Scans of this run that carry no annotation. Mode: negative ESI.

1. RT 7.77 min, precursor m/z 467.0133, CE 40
strong (>30%): 59.012 123.998 128.952 133.071 269.210 270.216 302.991 308.100 312.752 442.732

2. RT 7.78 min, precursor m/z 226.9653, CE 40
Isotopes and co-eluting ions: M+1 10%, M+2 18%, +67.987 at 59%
strong (>30%): 130.982 158.977
medium (5-30%): 70.998 86.993 92.994 102.988 114.987 140.995 142.992 162.998 178.992 206.987

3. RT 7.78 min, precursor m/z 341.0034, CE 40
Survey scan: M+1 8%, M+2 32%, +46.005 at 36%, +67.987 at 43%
strong (>30%): 86.078 96.959 98.992 216.989 252.989 272.233 280.985 284.100 295.909 300.991

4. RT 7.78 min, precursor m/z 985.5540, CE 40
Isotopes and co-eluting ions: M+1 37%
strong (>30%): 78.958 152.995 227.201
medium (5-30%): 96.969 218.755 218.782 267.233 520.265 560.299 985.560
weak (<5%): 294.035 381.204 677.848 893.933

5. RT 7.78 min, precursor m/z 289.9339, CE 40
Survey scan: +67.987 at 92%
strong (>30%): 58.583 63.224 84.318 103.919 186.997 220.486 224.850 260.554

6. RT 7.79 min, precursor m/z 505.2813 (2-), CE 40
strong (>30%): 152.995 164.926 220.845 253.217 267.232 505.283
medium (5-30%): 78.958 136.931 174.955 220.820 269.211 300.903 340.983 349.952 387.968 484.998 538.517 729.891

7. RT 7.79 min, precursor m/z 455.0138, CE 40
strong (>30%): 225.185 226.189
medium (5-30%): 57.962 78.958 152.995 227.193 288.902 290.988 394.986 414.990

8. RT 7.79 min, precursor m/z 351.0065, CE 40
strong (>30%): 178.992 219.266 290.988
medium (5-30%): 52.915 60.969 170.005 302.988 325.130

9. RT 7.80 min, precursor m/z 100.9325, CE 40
strong (>30%): 100.932
medium (5-30%): 86.000
weak (<5%): 56.965 64.019 83.930

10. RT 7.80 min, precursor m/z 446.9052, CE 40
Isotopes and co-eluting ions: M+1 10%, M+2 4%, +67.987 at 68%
strong (>30%): 146.960 174.955 242.943
medium (5-30%): 118.965 310.932

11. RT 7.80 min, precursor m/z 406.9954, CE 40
strong (>30%): 78.958 152.995 219.772 406.995
medium (5-30%): 57.022 90.960 112.984 142.948 149.156 326.983 339.217 366.987 386.995

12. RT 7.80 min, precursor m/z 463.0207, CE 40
strong (>30%): 295.263
medium (5-30%): 78.958 110.983 167.011 257.993 267.234 295.227 295.300 382.987 403.346
weak (<5%): 57.978 102.948 182.847 190.927 227.201 388.461 443.004

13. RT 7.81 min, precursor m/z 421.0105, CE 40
strong (>30%): 225.185
medium (5-30%): 78.958 148.956 152.995 196.038 220.902 253.217
weak (<5%): 284.933

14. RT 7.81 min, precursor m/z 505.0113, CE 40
strong (>30%): 78.958 152.995 164.927 253.219 267.233
medium (5-30%): 76.005 113.150 174.956 218.755 236.232 300.988 340.985 420.134

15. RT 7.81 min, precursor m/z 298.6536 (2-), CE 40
strong (>30%): 78.958 79.956 87.925 94.924 152.995 220.329 224.855 238.994 267.234 278.987
medium (5-30%): 61.107 63.358 66.015 98.954 179.935 248.995 250.991 427.460

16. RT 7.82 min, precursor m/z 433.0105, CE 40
strong (>30%): 219.225
medium (5-30%): 110.989 169.150 332.080

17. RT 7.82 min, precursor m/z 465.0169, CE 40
strong (>30%): 78.958 218.044 267.233 269.213 297.244
medium (5-30%): 59.013 90.932 115.920 146.923 192.928 212.998 252.988 268.238 296.269 320.206

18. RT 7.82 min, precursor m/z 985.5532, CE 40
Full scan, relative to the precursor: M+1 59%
strong (>30%): 78.958 152.995 985.560
medium (5-30%): 96.969 224.856 227.201 267.233 520.268 560.307

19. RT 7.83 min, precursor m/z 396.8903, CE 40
strong (>30%): 90.932 146.922 192.928 199.170 205.159
medium (5-30%): 78.958 115.919 152.995 172.815 177.013 192.190 290.988 322.275 376.994

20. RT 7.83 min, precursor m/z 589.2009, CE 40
strong (>30%): 112.984 248.960
medium (5-30%): 180.972 225.185 316.947 453.227
weak (<5%): 217.785 224.844

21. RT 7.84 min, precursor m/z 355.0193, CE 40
strong (>30%): 84.982 89.115 125.096 162.902 175.002 196.226 210.998 314.987 334.994 340.846

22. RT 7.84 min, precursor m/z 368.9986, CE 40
strong (>30%): 164.927 199.169 200.173 218.972
medium (5-30%): 78.958 94.040 134.037 136.931 146.960 174.954 201.176 232.915 278.985 288.992 308.998 328.985 348.993 358.809

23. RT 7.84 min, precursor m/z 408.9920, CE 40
strong (>30%): 78.958 152.995 213.185 408.995
medium (5-30%): 58.089 103.062 122.158 149.101 245.192 300.986 368.985

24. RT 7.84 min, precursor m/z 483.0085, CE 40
strong (>30%): 78.958 218.751 225.186 422.236
medium (5-30%): 285.745 330.291 483.005

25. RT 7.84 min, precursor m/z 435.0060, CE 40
strong (>30%): 199.170 267.233
medium (5-30%): 78.958 110.984 267.198 367.189 415.005 435.000
weak (<5%): 171.183 185.021 216.987 374.994

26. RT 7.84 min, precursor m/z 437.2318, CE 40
strong (>30%): 78.958 80.964 164.926 218.755 218.782 269.211 269.240 346.921 437.234
medium (5-30%): 53.984 83.874 174.955 202.797 232.915 252.990 356.993 411.957

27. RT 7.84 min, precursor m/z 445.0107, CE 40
strong (>30%): 104.952 140.110 196.036 196.203 224.852 312.668 445.010

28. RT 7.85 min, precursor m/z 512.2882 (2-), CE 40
strong (>30%): 78.958 152.995 267.233 512.286
medium (5-30%): 91.076 113.232 140.011 161.725 196.037 253.219 268.235 268.990 307.470 323.762 483.034 706.813 944.516

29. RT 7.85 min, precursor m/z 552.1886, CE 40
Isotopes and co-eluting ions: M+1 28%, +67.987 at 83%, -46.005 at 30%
strong (>30%): 78.958 196.037 345.116 506.185
medium (5-30%): 83.928 152.994 164.926 261.957 298.000 446.436 505.965

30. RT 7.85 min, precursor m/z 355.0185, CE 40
strong (>30%): 125.096 187.098 206.914 210.998 231.006 314.988

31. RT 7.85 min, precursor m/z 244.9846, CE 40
strong (>30%): 110.027 116.836 128.994 176.960 176.996 178.992 180.989 204.990 216.989 224.847 224.997 244.984
medium (5-30%): 53.002

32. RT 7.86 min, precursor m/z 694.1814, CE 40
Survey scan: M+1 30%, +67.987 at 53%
strong (>30%): 112.984 225.186 422.232 490.219
medium (5-30%): 78.958 196.037
weak (<5%): 140.011 180.972

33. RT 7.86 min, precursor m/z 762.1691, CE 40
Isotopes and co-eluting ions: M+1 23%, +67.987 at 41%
strong (>30%): 112.984 225.185 490.216
medium (5-30%): 78.958 128.128 196.037 267.191 378.943 411.446 422.233 490.149

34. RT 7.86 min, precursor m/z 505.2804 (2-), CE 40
strong (>30%): 78.958 152.994 217.863 253.217 267.232 505.279
medium (5-30%): 164.926 196.037 223.167 232.912 240.989 292.855 340.983 375.504 405.342 464.993 485.006 913.625

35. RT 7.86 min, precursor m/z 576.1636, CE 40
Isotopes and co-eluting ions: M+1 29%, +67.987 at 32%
strong (>30%): 115.920 130.943
medium (5-30%): 100.932 112.984 152.995 174.956 218.994 219.021 261.724 304.913 308.935 316.273 427.308

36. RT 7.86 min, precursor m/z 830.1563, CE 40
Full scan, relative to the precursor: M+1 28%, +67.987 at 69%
strong (>30%): 112.984 225.185 490.219
medium (5-30%): 104.114 196.037 248.960 378.938 422.232

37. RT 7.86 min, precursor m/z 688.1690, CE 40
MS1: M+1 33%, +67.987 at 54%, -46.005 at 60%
strong (>30%): 78.958 220.199 220.224 230.855 574.166 672.409 688.173
medium (5-30%): 54.913 115.920 141.169 189.917 196.038 286.881 304.893 333.856 352.239 581.678

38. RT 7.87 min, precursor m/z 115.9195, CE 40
strong (>30%): 99.925 115.920
weak (<5%): 100.925

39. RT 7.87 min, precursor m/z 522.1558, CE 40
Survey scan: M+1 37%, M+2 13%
strong (>30%): 78.958 152.995 225.185 522.155
medium (5-30%): 99.925 112.985 115.920 141.959 178.884 179.891 180.899 196.894 226.190 235.918 379.189 462.118 486.136 504.148

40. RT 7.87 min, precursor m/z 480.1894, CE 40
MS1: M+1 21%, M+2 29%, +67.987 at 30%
strong (>30%): 225.185 422.232
medium (5-30%): 78.958 140.011 152.995 196.037 218.155 218.183 480.188

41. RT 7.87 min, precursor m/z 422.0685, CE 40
strong (>30%): 225.186
medium (5-30%): 78.958 196.037
weak (<5%): 140.011

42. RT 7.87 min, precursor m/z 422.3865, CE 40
strong (>30%): 225.186
medium (5-30%): 78.958 196.037 226.188
weak (<5%): 140.011

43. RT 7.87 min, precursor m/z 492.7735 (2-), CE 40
strong (>30%): 78.958 225.185 226.189 227.191 267.232 424.237
medium (5-30%): 152.995 196.037 198.042 218.270 218.309 224.851 422.234 423.237 492.778
weak (<5%): 140.011 224.829 295.263

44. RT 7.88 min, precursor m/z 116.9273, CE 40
strong (>30%): 116.928
medium (5-30%): 99.925
weak (<5%): 100.925

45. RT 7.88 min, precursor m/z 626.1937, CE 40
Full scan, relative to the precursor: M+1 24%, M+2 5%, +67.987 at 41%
strong (>30%): 225.185 422.231
medium (5-30%): 78.958 112.984 196.037 490.218
weak (<5%): 140.011

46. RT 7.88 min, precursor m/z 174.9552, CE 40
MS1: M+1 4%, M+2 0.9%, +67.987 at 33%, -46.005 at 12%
strong (>30%): 118.965 146.960
medium (5-30%): 160.976 174.955

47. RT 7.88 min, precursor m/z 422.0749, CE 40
strong (>30%): 225.186
medium (5-30%): 78.958 196.037

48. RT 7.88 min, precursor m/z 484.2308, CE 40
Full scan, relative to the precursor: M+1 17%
strong (>30%): 78.958 484.232
medium (5-30%): 96.968

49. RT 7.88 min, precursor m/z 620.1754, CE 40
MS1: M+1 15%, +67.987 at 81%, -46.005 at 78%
strong (>30%): 78.958 115.920 152.995 196.037 506.184
medium (5-30%): 164.926 246.250 283.989 345.114 355.144 574.168 614.375

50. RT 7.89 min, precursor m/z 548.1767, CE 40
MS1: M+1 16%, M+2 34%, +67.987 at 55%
strong (>30%): 225.185 480.189
medium (5-30%): 78.958 102.955 196.036 422.232 491.593

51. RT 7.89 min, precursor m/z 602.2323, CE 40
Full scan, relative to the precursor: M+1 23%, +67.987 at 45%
strong (>30%): 59.013 269.212 466.256
medium (5-30%): 78.958 196.038 221.268 245.895 399.019 534.247 578.830

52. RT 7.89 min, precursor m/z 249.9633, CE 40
strong (>30%): 79.956 112.984 113.988
medium (5-30%): 234.114

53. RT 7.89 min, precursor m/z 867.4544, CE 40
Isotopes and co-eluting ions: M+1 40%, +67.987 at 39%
strong (>30%): 218.188 225.185 422.231
medium (5-30%): 78.958 140.011 196.036
weak (<5%): 867.458

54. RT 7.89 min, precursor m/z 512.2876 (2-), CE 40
strong (>30%): 152.995 217.617 267.233 512.291
medium (5-30%): 78.957 94.778 177.901 196.037 253.216 268.239 303.453 390.341 408.646 444.219 545.135 791.045
weak (<5%): 113.738

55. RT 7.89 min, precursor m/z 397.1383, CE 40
strong (>30%): 167.087 397.137
medium (5-30%): 90.932 146.922 192.928 376.989 381.107
weak (<5%): 115.919 150.921 152.995 205.006 251.149 264.848 271.312 282.902 290.983 356.988 372.428

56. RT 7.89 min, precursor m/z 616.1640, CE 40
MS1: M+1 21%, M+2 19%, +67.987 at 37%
strong (>30%): 102.956 225.185 480.186
medium (5-30%): 70.906 78.958 217.754 224.845 255.142 269.114 422.233

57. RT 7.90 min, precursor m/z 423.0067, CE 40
strong (>30%): 225.186
medium (5-30%): 78.958 196.037 226.189
weak (<5%): 140.011

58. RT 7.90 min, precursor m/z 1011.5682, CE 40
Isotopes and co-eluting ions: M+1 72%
strong (>30%): 78.958 152.995 253.217
medium (5-30%): 96.968 267.232 546.285 560.300 1011.569
weak (<5%): 242.110 467.899 521.377 654.475

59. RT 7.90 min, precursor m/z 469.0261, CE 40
strong (>30%): 59.013 78.958 112.985 218.252 218.278
medium (5-30%): 60.016 220.242 264.991 271.218

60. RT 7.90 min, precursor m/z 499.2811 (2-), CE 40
strong (>30%): 152.995 158.977 218.261 224.851 227.201 267.233 479.026 499.282 797.689
medium (5-30%): 218.216 290.987 350.990 410.217 614.941 620.926 651.012 801.274 846.016

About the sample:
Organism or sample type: Edwardsiella tarda
Mass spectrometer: Agilent 6470A
Treatment: exogenous L-arginine
Material: Bacterial cells
Medium: M9 minimal medium
Time: 5 h
Strain: ATCC 15947
Run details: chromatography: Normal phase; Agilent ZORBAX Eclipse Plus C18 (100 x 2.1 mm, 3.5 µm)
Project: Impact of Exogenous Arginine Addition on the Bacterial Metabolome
